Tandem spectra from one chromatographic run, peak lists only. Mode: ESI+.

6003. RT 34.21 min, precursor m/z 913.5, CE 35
mz <- c(697.2, 893.9, 780.1, 653.5, 520.3, 877.2, 770.1)
int <- c(100, 80, 64, 32, 25, 17, 16)

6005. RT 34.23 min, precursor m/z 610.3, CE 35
mz <- c(397.2, 448.2, 398.2, 577.2, 449.2, 195.1, 365.1, 436.1, 368.2, 236.1, 578.2, 366.2, 434.2, 348.2, 591.3, 174.2, 592.3, 336.3)
int <- c(100, 95, 21, 20, 20, 16, 13, 12, 11, 10, 8, 4, 4, 3, 3, 3, 3, 2)

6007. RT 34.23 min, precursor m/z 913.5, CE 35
mz <- c(269.7, 839.2, 687.3, 652.3, 623.5, 853.2)
int <- c(100, 74, 70, 58, 48, 18)

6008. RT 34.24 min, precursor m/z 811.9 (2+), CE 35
mz <- c(736.8, 680.5, 737.5, 723.1, 1165.5, 666.3, 679.8, 788.4, 1164.6, 1222.5, 789.0, 1166.5, 667.0, 1066.4, 794.0, 728.2, 995.4, 681.4)
int <- c(100, 59, 36, 23, 20, 19, 19, 14, 14, 13, 10, 10, 9, 9, 8, 7, 6, 5)

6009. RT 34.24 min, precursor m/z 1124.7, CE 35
mz <- c(1066.6, 1065.7, 1106.6, 995.6, 1105.7, 1067.6, 1038.7, 1037.9, 1096.7, 994.5, 864.4, 1096.0, 949.6, 899.5)
int <- c(100, 43, 25, 9, 8, 7, 6, 3, 3, 3, 2, 2, 2, 2)

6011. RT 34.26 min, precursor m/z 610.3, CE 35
mz <- c(448.1, 397.2, 398.3, 577.2, 449.3, 195.2, 365.2, 436.1, 368.2, 236.2, 578.2, 366.3, 224.2, 174.2, 592.3, 336.2, 437.2, 434.2)
int <- c(100, 93, 24, 22, 21, 16, 13, 12, 11, 9, 8, 5, 3, 3, 3, 3, 3, 2)

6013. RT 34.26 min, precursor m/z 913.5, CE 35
mz <- c(838.3, 783.5, 837.3, 571.6)
int <- c(100, 42, 17, 12)

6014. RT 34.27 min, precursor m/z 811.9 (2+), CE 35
mz <- c(736.8, 680.2, 737.5, 681.1, 666.2, 1165.5, 723.0, 788.3, 1222.5, 667.0, 789.0, 1066.5, 1164.5, 793.6, 1166.5, 728.1, 1221.5, 1065.4)
int <- c(100, 64, 36, 25, 24, 23, 22, 13, 13, 10, 9, 9, 9, 8, 8, 8, 6, 6)

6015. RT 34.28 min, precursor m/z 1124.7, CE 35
mz <- c(1066.6, 1065.6, 1106.6, 1105.5, 995.6, 994.5, 1038.6, 1067.6, 864.4, 1096.6, 1037.5, 949.6)
int <- c(100, 47, 26, 11, 9, 6, 5, 5, 4, 3, 3, 2)

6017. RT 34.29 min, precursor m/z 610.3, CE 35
mz <- c(448.2, 397.3, 398.3, 449.2, 577.2, 195.2, 365.2, 368.2, 436.1, 236.1, 578.3, 366.3, 174.1, 592.2, 224.1, 437.1, 336.1, 591.2)
int <- c(100, 99, 24, 23, 22, 16, 13, 13, 12, 10, 8, 6, 4, 3, 3, 3, 3, 2)

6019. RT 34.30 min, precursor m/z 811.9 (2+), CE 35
mz <- c(736.8, 680.5, 737.5, 1165.5, 788.6, 666.2, 722.8, 679.8, 1222.5, 1164.6, 728.0, 794.0, 667.0, 723.5, 1166.5, 1066.5, 681.4, 1223.5)
int <- c(100, 66, 39, 24, 22, 22, 16, 15, 12, 11, 9, 9, 9, 9, 8, 8, 7, 7)

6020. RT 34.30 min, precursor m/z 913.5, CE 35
mz <- c(627.3, 586.3, 432.9, 366.3, 867.3, 853.7)
int <- c(100, 87, 71, 70, 63, 49)

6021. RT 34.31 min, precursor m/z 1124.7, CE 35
mz <- c(1066.6, 1065.6, 1106.6, 995.5, 1105.8, 1038.6, 1067.6, 1096.6, 994.5, 864.4, 863.4, 899.6)
int <- c(100, 33, 25, 9, 8, 6, 6, 3, 3, 3, 2, 2)

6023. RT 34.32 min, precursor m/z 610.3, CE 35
mz <- c(397.2, 448.2, 398.2, 449.2, 577.2, 195.2, 365.2, 436.0, 368.2, 236.2, 578.3, 366.3, 174.2, 434.1, 224.3, 437.3, 592.3, 336.2)
int <- c(100, 95, 23, 23, 22, 16, 13, 12, 10, 10, 7, 5, 4, 3, 3, 3, 3, 2)

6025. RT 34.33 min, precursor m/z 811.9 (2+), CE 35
mz <- c(737.4, 736.7, 680.2, 681.0, 723.0, 788.6, 666.2, 1165.5, 667.0, 1166.5, 1222.5, 1164.7, 793.7, 1223.5, 1066.4, 728.1, 1067.4, 1221.4)
int <- c(100, 97, 73, 57, 35, 28, 27, 27, 23, 20, 17, 14, 14, 12, 12, 10, 9, 8)

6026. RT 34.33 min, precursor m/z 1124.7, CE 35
mz <- c(1066.6, 1065.6, 1106.6, 995.6, 1105.6, 1038.6, 1067.7, 1096.5, 994.5, 949.6, 864.5, 863.6, 899.5, 1107.7)
int <- c(100, 35, 29, 9, 6, 6, 6, 4, 3, 3, 3, 2, 2, 2)

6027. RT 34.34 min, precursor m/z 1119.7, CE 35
mz <- c(1098.9, 680.9, 1090.2)
int <- c(100, 6, 3)

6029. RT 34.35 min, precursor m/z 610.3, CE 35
mz <- c(448.2, 397.2, 398.2, 577.2, 449.3, 195.1, 365.2, 436.2, 368.2, 236.2, 578.3, 366.2, 224.2, 174.1, 369.2, 591.2, 592.3, 434.3)
int <- c(100, 94, 25, 23, 23, 18, 15, 14, 11, 10, 9, 5, 3, 3, 3, 3, 2, 2)

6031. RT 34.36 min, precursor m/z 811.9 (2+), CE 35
mz <- c(736.7, 680.1, 737.5, 680.9, 666.4, 723.0, 1165.5, 788.6, 1222.5, 1164.6, 1166.5, 793.7, 1223.5, 1066.5, 789.4, 728.6, 794.6, 995.4)
int <- c(100, 76, 75, 47, 36, 32, 28, 25, 16, 15, 13, 12, 10, 9, 7, 7, 7, 6)

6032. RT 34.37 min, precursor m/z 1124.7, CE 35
mz <- c(1066.6, 1065.5, 1106.6, 1105.6, 994.5, 995.7, 1038.6, 1037.6, 1067.6, 864.5, 863.5, 1096.6, 1095.6)
int <- c(100, 94, 27, 21, 9, 8, 6, 5, 5, 4, 4, 3, 3)

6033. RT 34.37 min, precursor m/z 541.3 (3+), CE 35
mz <- c(736.6, 737.4, 491.5, 680.1, 498.0, 510.0, 524.7)
int <- c(100, 10, 9, 6, 5, 4, 2)

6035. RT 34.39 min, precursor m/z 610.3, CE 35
mz <- c(448.2, 397.2, 577.2, 398.2, 449.3, 195.1, 365.2, 436.1, 368.2, 236.2, 578.3, 366.2, 434.3, 224.2, 592.3, 174.3, 336.2, 369.4)
int <- c(100, 98, 23, 22, 20, 17, 13, 12, 11, 9, 8, 4, 3, 3, 3, 3, 3, 2)

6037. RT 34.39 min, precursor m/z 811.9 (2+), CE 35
mz <- c(737.0, 680.2, 681.0, 666.6, 1165.6, 722.8, 1222.5, 737.9, 788.3, 1166.6, 723.5, 1164.6, 1066.5, 789.1, 794.0, 1223.5, 665.9, 1067.4)
int <- c(100, 43, 30, 18, 16, 12, 11, 10, 10, 10, 9, 8, 8, 8, 8, 5, 5, 4)

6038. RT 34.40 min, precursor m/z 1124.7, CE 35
mz <- c(1066.6, 1065.6, 1106.6, 1105.6, 995.5, 1038.5, 1067.7, 994.5, 1096.7, 1037.5, 863.5, 1062.6, 864.4, 898.5, 949.6)
int <- c(100, 63, 26, 14, 8, 6, 5, 5, 4, 3, 3, 3, 3, 2, 2)

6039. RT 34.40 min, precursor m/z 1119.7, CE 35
mz <- c(655.6, 615.4, 394.5, 957.6, 511.0, 969.5, 562.4)
int <- c(100, 90, 76, 61, 46, 44, 24)

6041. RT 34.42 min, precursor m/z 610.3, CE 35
mz <- c(448.2, 397.2, 577.2, 398.3, 449.2, 195.1, 365.2, 436.1, 368.2, 236.2, 578.2, 366.2, 174.2, 592.2, 224.3, 369.3, 437.1, 404.2)
int <- c(100, 95, 24, 22, 21, 16, 14, 12, 12, 9, 8, 5, 3, 3, 2, 2, 2, 2)

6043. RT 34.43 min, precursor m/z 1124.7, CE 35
mz <- c(1066.6, 1065.6, 1106.6, 1105.5, 995.5, 1067.7, 1038.6, 994.5, 1096.7, 1037.6, 864.4, 949.6, 863.4, 1107.6, 1095.6, 1062.6, 899.6)
int <- c(100, 66, 26, 15, 8, 7, 6, 6, 4, 3, 3, 3, 3, 2, 2, 2, 2)

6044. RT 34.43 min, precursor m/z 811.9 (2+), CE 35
mz <- c(736.8, 680.3, 737.4, 681.0, 1165.5, 788.5, 666.2, 722.8, 1164.5, 1222.6, 723.5, 1066.4, 794.0, 1166.5, 728.0, 666.8, 1221.7, 1065.4)
int <- c(100, 73, 53, 32, 26, 24, 23, 17, 14, 13, 12, 11, 10, 10, 10, 8, 6, 6)

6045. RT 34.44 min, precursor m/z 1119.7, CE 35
mz <- c(774.4, 615.1, 1009.5)
int <- c(100, 59, 45)

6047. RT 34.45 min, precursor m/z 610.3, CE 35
mz <- c(448.1, 397.2, 398.2, 449.2, 577.2, 195.1, 365.2, 436.1, 578.3, 368.2, 236.2, 366.3, 174.2, 348.3, 434.2, 224.1, 437.2, 336.3)
int <- c(100, 97, 25, 24, 24, 17, 15, 15, 10, 10, 7, 6, 4, 3, 3, 3, 3, 3)

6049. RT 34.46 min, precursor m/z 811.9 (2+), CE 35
mz <- c(736.7, 680.2, 737.5, 681.0, 723.0, 666.3, 1165.5, 788.3, 789.0, 1222.5, 1164.5, 1166.5, 667.0, 1066.4, 793.7, 728.2, 1223.5, 1221.6)
int <- c(100, 62, 58, 37, 26, 25, 24, 16, 13, 12, 11, 11, 11, 10, 10, 8, 7, 7)

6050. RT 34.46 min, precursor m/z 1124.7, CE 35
mz <- c(1066.6, 1065.6, 1106.6, 1105.6, 994.5, 995.5, 1038.6, 1067.5, 1037.4, 863.5, 1096.6, 1095.6, 1062.7, 864.5, 898.5, 948.6)
int <- c(100, 89, 28, 20, 9, 8, 7, 5, 5, 4, 3, 3, 3, 2, 2, 2)

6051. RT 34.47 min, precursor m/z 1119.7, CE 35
mz <- c(861.5, 974.0, 947.7)
int <- c(100, 35, 22)

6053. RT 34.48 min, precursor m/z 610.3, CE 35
mz <- c(397.2, 448.1, 577.2, 449.1, 398.2, 195.2, 365.2, 436.2, 236.2, 368.2, 578.3, 366.2, 174.2, 592.3, 224.1, 434.2, 192.2, 437.3)
int <- c(100, 95, 23, 23, 20, 19, 14, 13, 9, 8, 8, 5, 4, 3, 3, 3, 2, 2)

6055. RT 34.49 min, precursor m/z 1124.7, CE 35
mz <- c(1066.6, 1065.7, 1106.6, 1105.7, 995.5, 1067.6, 1038.6, 994.5, 864.4, 863.3, 1037.9, 1096.6, 1062.7, 899.6)
int <- c(100, 50, 26, 11, 9, 6, 6, 5, 4, 3, 3, 3, 2, 2)

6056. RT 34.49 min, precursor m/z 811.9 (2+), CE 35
mz <- c(736.9, 680.5, 1165.5, 679.9, 666.2, 722.7, 788.4, 667.0, 1222.5, 1066.4, 737.8, 1166.5, 681.3, 1164.5, 794.0, 723.4, 1221.5, 789.0)
int <- c(100, 47, 20, 18, 15, 12, 12, 10, 10, 8, 8, 8, 7, 7, 7, 6, 6, 5)

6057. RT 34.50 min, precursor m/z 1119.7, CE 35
mz <- c(861.5, 616.3)
int <- c(100, 79)

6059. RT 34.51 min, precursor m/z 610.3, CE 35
mz <- c(448.2, 397.2, 449.1, 577.2, 398.2, 195.1, 365.2, 436.0, 368.2, 236.2, 578.4, 366.3, 592.3, 437.1, 369.2, 336.2, 224.3, 380.1)
int <- c(100, 93, 24, 24, 22, 14, 14, 13, 11, 9, 9, 6, 3, 3, 3, 3, 3, 3)

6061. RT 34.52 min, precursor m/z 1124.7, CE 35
mz <- c(1066.6, 1065.5, 1106.6, 1105.6, 994.5, 995.6, 1038.6, 1037.6, 1067.5, 863.4, 864.5, 1096.5, 1095.5, 898.6, 949.5)
int <- c(100, 94, 26, 21, 9, 8, 6, 5, 5, 4, 3, 3, 3, 3, 2)

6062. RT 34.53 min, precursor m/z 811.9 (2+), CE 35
mz <- c(736.7, 680.3, 737.5, 681.0, 788.6, 1165.5, 666.2, 722.8, 1222.5, 723.5, 1166.5, 667.0, 793.6, 1164.5, 1066.4, 728.5, 1223.4, 1065.4)
int <- c(100, 80, 72, 38, 32, 28, 22, 20, 15, 14, 13, 12, 12, 11, 10, 10, 9, 8)

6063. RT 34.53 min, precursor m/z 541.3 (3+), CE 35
mz <- c(736.9, 510.0, 491.6, 498.0, 680.0, 525.7)
int <- c(100, 12, 10, 7, 5, 5)

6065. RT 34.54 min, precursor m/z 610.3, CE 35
mz <- c(448.2, 397.2, 577.2, 398.2, 449.2, 195.1, 436.1, 365.2, 368.1, 236.2, 578.3, 366.2, 174.2, 437.2, 434.2, 224.2, 369.2, 592.2)
int <- c(100, 95, 24, 24, 21, 19, 14, 14, 11, 9, 8, 4, 3, 3, 3, 3, 3, 3)

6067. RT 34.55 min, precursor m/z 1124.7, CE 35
mz <- c(1066.6, 1065.5, 1106.6, 1105.6, 995.6, 1067.6, 1038.7, 994.6, 864.4, 1096.6, 863.4, 1037.6, 949.5)
int <- c(100, 48, 25, 11, 8, 7, 5, 4, 4, 3, 3, 2, 2)

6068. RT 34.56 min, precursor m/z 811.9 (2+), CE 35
mz <- c(736.8, 680.2, 737.4, 681.0, 788.6, 666.2, 1165.5, 722.8, 793.7, 1222.5, 1166.5, 666.9, 723.5, 1066.4, 1164.5, 1223.5, 1221.6, 995.4)
int <- c(100, 78, 73, 43, 30, 29, 28, 18, 15, 14, 14, 13, 12, 12, 11, 10, 7, 6)

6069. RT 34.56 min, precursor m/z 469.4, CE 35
mz <- c(451.2, 394.9, 283.4, 223.3, 433.3, 381.4, 250.4, 391.3, 361.3, 355.4, 309.0, 330.8, 225.5, 235.3, 329.4, 409.6, 367.3, 426.2)
int <- c(100, 57, 55, 46, 46, 46, 38, 38, 37, 33, 25, 22, 20, 20, 18, 15, 15, 12)

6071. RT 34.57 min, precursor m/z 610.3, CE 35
mz <- c(448.2, 397.2, 577.2, 398.3, 449.3, 195.1, 436.1, 365.2, 368.2, 236.2, 578.3, 366.2, 434.2, 174.2, 591.2, 592.3, 369.2, 348.3)
int <- c(100, 100, 25, 24, 23, 18, 14, 13, 11, 10, 9, 5, 4, 4, 3, 3, 3, 3)

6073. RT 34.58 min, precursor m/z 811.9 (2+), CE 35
mz <- c(736.7, 680.3, 737.4, 681.0, 1165.5, 666.3, 788.5, 722.8, 1222.5, 1166.4, 1164.6, 723.6, 667.0, 1066.4, 728.2, 1223.5, 1065.5, 793.7)
int <- c(100, 79, 55, 33, 24, 22, 19, 18, 14, 12, 12, 12, 11, 10, 9, 8, 8, 7)

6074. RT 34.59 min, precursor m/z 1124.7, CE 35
mz <- c(1066.6, 1065.5, 1106.6, 1105.6, 995.5, 1038.6, 1067.6, 1096.5, 994.5, 864.5, 1062.6, 1037.7, 863.5, 949.6, 899.6)
int <- c(100, 42, 27, 9, 9, 7, 6, 4, 4, 3, 3, 3, 3, 2, 2)

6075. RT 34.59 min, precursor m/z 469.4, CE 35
mz <- c(454.1, 437.2, 452.4, 459.5, 151.0, 370.9, 429.3, 455.3, 327.5, 268.1, 284.3, 426.8)
int <- c(100, 87, 84, 48, 43, 42, 35, 20, 17, 17, 12, 11)

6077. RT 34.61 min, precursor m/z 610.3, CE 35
mz <- c(397.2, 448.1, 398.2, 449.3, 577.2, 195.1, 365.2, 436.2, 236.2, 368.2, 578.2, 366.2, 434.2, 336.2, 174.1, 592.2, 192.2, 437.2)
int <- c(100, 99, 22, 22, 22, 19, 16, 12, 11, 11, 7, 4, 4, 3, 3, 3, 3, 2)

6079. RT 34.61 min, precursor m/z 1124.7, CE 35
mz <- c(1066.6, 1065.7, 1106.6, 995.6, 1067.5, 1038.6, 1105.6, 994.7, 864.5, 1096.6, 863.4, 949.6)
int <- c(100, 41, 30, 9, 8, 7, 7, 4, 4, 4, 3, 2)

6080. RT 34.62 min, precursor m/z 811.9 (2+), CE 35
mz <- c(736.7, 680.2, 737.5, 681.0, 723.0, 1165.5, 788.6, 666.2, 1222.6, 1166.5, 1164.5, 793.6, 666.9, 1066.5, 728.1, 1221.7, 1065.4, 995.5)
int <- c(100, 67, 61, 37, 26, 23, 22, 19, 14, 12, 11, 10, 10, 9, 9, 8, 6, 6)

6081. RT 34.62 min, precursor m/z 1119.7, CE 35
mz <- c(1028.6, 1016.2, 1007.4, 932.1, 611.1, 742.3, 1075.8)
int <- c(100, 93, 77, 40, 30, 30, 20)

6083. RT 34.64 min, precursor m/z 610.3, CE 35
mz <- c(397.2, 448.2, 398.3, 449.3, 577.2, 195.1, 365.2, 436.0, 368.1, 236.1, 578.3, 366.2, 434.3, 174.1, 592.3, 369.2, 224.1, 591.3)
int <- c(100, 99, 25, 24, 23, 16, 14, 13, 13, 10, 9, 6, 3, 3, 3, 3, 3, 3)

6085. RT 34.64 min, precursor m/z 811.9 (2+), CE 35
mz <- c(737.0, 680.2, 681.0, 1165.5, 666.2, 722.8, 666.9, 789.0, 737.9, 788.3, 1166.5, 1222.5, 723.5, 793.6, 728.1, 1066.4, 1164.4, 1223.5)
int <- c(100, 46, 29, 18, 15, 12, 10, 9, 9, 9, 9, 8, 7, 6, 6, 6, 6, 5)

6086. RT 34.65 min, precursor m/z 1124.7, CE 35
mz <- c(1066.5, 1065.5, 1106.6, 1105.6, 995.5, 994.6, 1038.6, 1037.6, 863.5, 1067.5, 1096.6, 864.5, 1095.6, 948.5, 949.5)
int <- c(100, 91, 23, 23, 8, 8, 6, 5, 4, 4, 3, 3, 3, 2, 2)

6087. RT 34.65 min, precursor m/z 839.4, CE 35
mz <- c(708.3, 755.5, 764.9, 821.4, 756.4, 390.5, 816.1, 710.6, 356.9, 779.4, 750.8, 742.6, 822.3, 609.1, 583.3, 736.5, 695.0, 801.1)
int <- c(100, 83, 63, 62, 52, 36, 31, 26, 23, 22, 21, 21, 20, 19, 18, 17, 17, 14)

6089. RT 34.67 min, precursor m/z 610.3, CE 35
mz <- c(397.2, 448.2, 398.3, 577.2, 449.3, 195.1, 365.2, 368.1, 436.1, 236.2, 578.3, 366.2, 224.1, 434.2, 174.1, 592.2, 336.1, 196.1)
int <- c(100, 97, 25, 24, 22, 17, 14, 13, 12, 10, 8, 5, 4, 3, 3, 3, 3, 2)

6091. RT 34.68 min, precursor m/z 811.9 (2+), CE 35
mz <- c(736.7, 680.2, 737.5, 681.0, 1165.4, 666.3, 788.5, 723.0, 1222.5, 1164.5, 1166.5, 1066.4, 666.9, 728.1, 793.6, 995.4, 1223.5, 1065.4)
int <- c(100, 78, 60, 30, 28, 23, 23, 22, 14, 12, 12, 12, 10, 10, 9, 7, 6, 6)

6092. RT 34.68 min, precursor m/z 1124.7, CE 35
mz <- c(1066.6, 1065.7, 1106.6, 995.5, 1105.6, 1067.7, 1038.6, 994.5, 1096.6, 864.6, 1037.6, 949.6, 863.6, 1062.6)
int <- c(100, 36, 27, 9, 6, 6, 6, 4, 3, 3, 2, 2, 2, 2)

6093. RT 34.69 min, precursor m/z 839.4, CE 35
mz <- c(709.1, 810.4, 765.2, 608.0, 695.2, 694.4, 542.5, 363.9, 699.6, 619.4, 583.5, 400.3, 765.8, 282.3, 760.7, 379.6, 820.5, 658.3)
int <- c(100, 53, 21, 19, 18, 12, 8, 7, 7, 6, 6, 6, 5, 5, 5, 5, 5, 3)

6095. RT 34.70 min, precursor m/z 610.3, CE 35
mz <- c(448.2, 397.3, 398.4, 577.2, 449.2, 195.1, 436.1, 365.2, 368.2, 578.2, 236.2, 366.3, 174.3, 434.2, 437.2, 224.2, 369.2, 380.2)
int <- c(100, 96, 23, 23, 22, 17, 15, 12, 11, 9, 9, 5, 3, 3, 3, 3, 2, 2)

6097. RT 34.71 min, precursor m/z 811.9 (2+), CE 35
mz <- c(736.8, 680.2, 737.4, 681.0, 666.2, 1165.5, 722.7, 788.9, 1222.5, 1166.5, 723.4, 788.2, 1164.4, 667.0, 1066.4, 793.5, 728.2, 794.3)
int <- c(100, 63, 62, 40, 28, 26, 15, 15, 14, 14, 14, 14, 13, 12, 11, 11, 10, 8)

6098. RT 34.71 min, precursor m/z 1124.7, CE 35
mz <- c(1066.6, 1065.5, 1106.6, 1105.6, 995.5, 1067.6, 994.5, 1038.6, 864.5, 863.4, 1096.0, 1037.5, 949.6)
int <- c(100, 61, 24, 14, 8, 7, 7, 6, 4, 3, 3, 3, 2)

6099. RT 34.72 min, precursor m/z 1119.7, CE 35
mz <- c(1078.3, 877.6, 617.5, 787.4)
int <- c(100, 93, 66, 33)

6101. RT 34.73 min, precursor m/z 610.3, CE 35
mz <- c(448.2, 397.2, 398.2, 577.2, 449.3, 195.1, 436.1, 365.2, 368.2, 236.1, 578.3, 366.2, 224.2, 192.2, 174.1, 434.3, 369.2, 437.1)
int <- c(100, 97, 25, 22, 22, 19, 14, 12, 9, 8, 8, 5, 3, 3, 3, 3, 2, 2)

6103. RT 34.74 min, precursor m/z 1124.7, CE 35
mz <- c(1066.6, 1065.5, 1106.6, 1105.5, 995.5, 994.6, 1038.6, 1067.6, 1037.6, 1095.6, 864.4, 863.4, 898.6, 1096.6)
int <- c(100, 78, 28, 19, 8, 8, 7, 6, 5, 3, 3, 3, 3, 3)

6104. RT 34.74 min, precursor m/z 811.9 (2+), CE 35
mz <- c(736.7, 680.2, 737.5, 681.0, 1165.5, 788.5, 666.3, 722.8, 1222.6, 1066.4, 794.0, 1164.5, 723.6, 667.0, 1166.5, 728.1, 1223.5, 1221.7)
int <- c(100, 79, 56, 32, 29, 24, 23, 21, 13, 13, 12, 11, 11, 10, 10, 8, 6, 6)

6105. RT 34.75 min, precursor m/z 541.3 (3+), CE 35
mz <- c(736.9, 736.3, 491.4, 680.2, 509.9, 498.0, 583.1, 525.8, 626.3, 808.3)
int <- c(100, 29, 16, 8, 8, 5, 3, 3, 3, 2)

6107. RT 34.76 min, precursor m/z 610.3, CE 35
mz <- c(397.2, 448.1, 449.2, 577.2, 398.3, 195.2, 365.2, 436.2, 368.2, 236.3, 578.2, 366.3, 174.2, 192.2, 224.2, 592.3, 348.2, 369.3)
int <- c(100, 99, 25, 25, 23, 20, 15, 12, 12, 11, 7, 5, 3, 3, 3, 3, 3, 3)

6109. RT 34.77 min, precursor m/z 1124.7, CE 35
mz <- c(1066.6, 1065.6, 1106.6, 1105.5, 995.6, 1038.5, 1067.6, 994.5, 864.6, 949.7, 1096.7, 1037.4)
int <- c(100, 42, 26, 10, 9, 6, 5, 4, 3, 2, 2, 2)

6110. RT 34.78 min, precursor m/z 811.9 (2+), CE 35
mz <- c(736.8, 680.2, 737.5, 1165.5, 680.8, 666.2, 788.5, 722.7, 793.6, 1222.5, 723.6, 1164.4, 1066.4, 1166.5, 728.0, 667.0, 681.5, 1223.5)
int <- c(100, 65, 40, 26, 26, 21, 20, 16, 12, 12, 10, 10, 10, 9, 9, 9, 6, 6)

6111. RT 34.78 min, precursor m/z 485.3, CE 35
mz <- c(466.9, 449.3, 448.3, 467.6, 317.3, 453.7, 349.2, 259.4, 313.5, 372.4, 402.9, 324.3, 476.7, 424.5, 438.6, 298.0, 357.3, 442.3)
int <- c(100, 57, 24, 15, 15, 13, 12, 11, 11, 10, 8, 7, 7, 7, 7, 6, 5, 4)

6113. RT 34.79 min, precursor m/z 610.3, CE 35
mz <- c(448.2, 397.3, 398.2, 449.2, 577.2, 195.1, 365.3, 436.1, 368.2, 236.2, 578.4, 366.2, 592.2, 174.2, 434.2, 224.2, 348.2, 336.2)
int <- c(100, 98, 24, 23, 22, 19, 14, 13, 11, 9, 8, 5, 4, 4, 3, 3, 3, 2)

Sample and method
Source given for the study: Spinacia oleracea
MS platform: LTQ-FT (Thermo Fisher Scientific)
Sample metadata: cultivar: Kanaji; organism: Spinacia oleracea; tissue: leaf; treatment: UV cut film
Accession: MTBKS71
